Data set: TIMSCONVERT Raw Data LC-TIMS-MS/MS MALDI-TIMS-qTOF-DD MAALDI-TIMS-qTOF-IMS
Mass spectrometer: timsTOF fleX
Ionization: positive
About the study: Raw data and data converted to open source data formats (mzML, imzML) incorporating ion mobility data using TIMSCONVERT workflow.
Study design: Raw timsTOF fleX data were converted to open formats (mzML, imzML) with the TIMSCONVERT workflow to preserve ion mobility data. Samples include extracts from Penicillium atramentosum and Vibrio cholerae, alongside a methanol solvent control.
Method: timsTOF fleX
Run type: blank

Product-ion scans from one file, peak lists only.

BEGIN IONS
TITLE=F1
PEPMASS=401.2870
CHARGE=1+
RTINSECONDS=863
401.289 100
401.292 63
401.286 23
200.075 6
219.020 4
300.169 4
199.071 3
343.197 3
301.172 3
373.194 3
215.067 3
199.077 3
299.168 3
247.093 2
203.066 2
300.166 2
299.165 2
END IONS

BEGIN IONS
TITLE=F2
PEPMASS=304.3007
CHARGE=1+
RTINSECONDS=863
304.303 100
304.301 87
212.238 9
212.240 6
213.247 3
212.242 3
212.236 3
END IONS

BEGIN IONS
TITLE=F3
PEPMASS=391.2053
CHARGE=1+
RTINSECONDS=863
391.210 100
391.207 32
391.204 20
143.089 11
246.088 10
351.073 10
188.033 9
333.206 6
196.096 4
323.130 2
END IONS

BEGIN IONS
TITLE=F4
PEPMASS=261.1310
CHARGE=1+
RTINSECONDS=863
261.136 100
261.133 55
261.131 32
261.139 19
261.128 19
260.817 1
END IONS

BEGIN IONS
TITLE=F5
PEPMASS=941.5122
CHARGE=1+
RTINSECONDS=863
941.513 100
939.502 35
875.713 13
END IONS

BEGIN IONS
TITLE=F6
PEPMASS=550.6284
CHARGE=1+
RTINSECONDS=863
550.631 100
550.635 22
550.661 2
550.702 1
550.713 1
550.598 1
END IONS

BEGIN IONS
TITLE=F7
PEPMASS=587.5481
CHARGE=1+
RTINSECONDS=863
587.548 100
130.161 28
319.309 6
142.945 4
128.144 4
585.558 1
END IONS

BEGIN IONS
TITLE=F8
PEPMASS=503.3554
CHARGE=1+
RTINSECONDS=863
503.356 100
503.349 84
142.062 42
175.954 33
159.851 6
END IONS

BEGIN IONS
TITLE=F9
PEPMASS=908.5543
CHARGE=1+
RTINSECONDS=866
105.072 100
132.090 45
105.069 39
107.967 37
101.060 37
133.087 36
106.075 33
417.095 31
211.139 29
891.515 29
633.290 27
511.372 27
908.544 26
105.070 24
177.119 23
373.219 17
787.465 17
908.553 15
226.951 15
906.601 6
908.558 4
END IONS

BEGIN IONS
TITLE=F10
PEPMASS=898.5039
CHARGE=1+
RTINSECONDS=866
898.511 100
898.502 74
171.095 26
200.107 21
479.249 19
796.430 14
896.490 14
774.340 9
96.923 6
END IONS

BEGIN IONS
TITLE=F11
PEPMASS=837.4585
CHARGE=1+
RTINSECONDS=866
837.461 100
837.466 62
837.457 49
837.448 39
837.470 39
225.131 21
766.428 21
533.385 18
832.511 18
837.452 16
796.541 14
825.500 14
676.293 11
835.396 9
533.392 9
834.510 9
825.459 7
565.226 7
797.434 7
777.298 7
835.437 4
END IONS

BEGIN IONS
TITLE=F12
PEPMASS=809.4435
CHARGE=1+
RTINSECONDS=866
809.451 100
809.433 79
444.372 20
625.299 18
565.256 18
559.059 10
END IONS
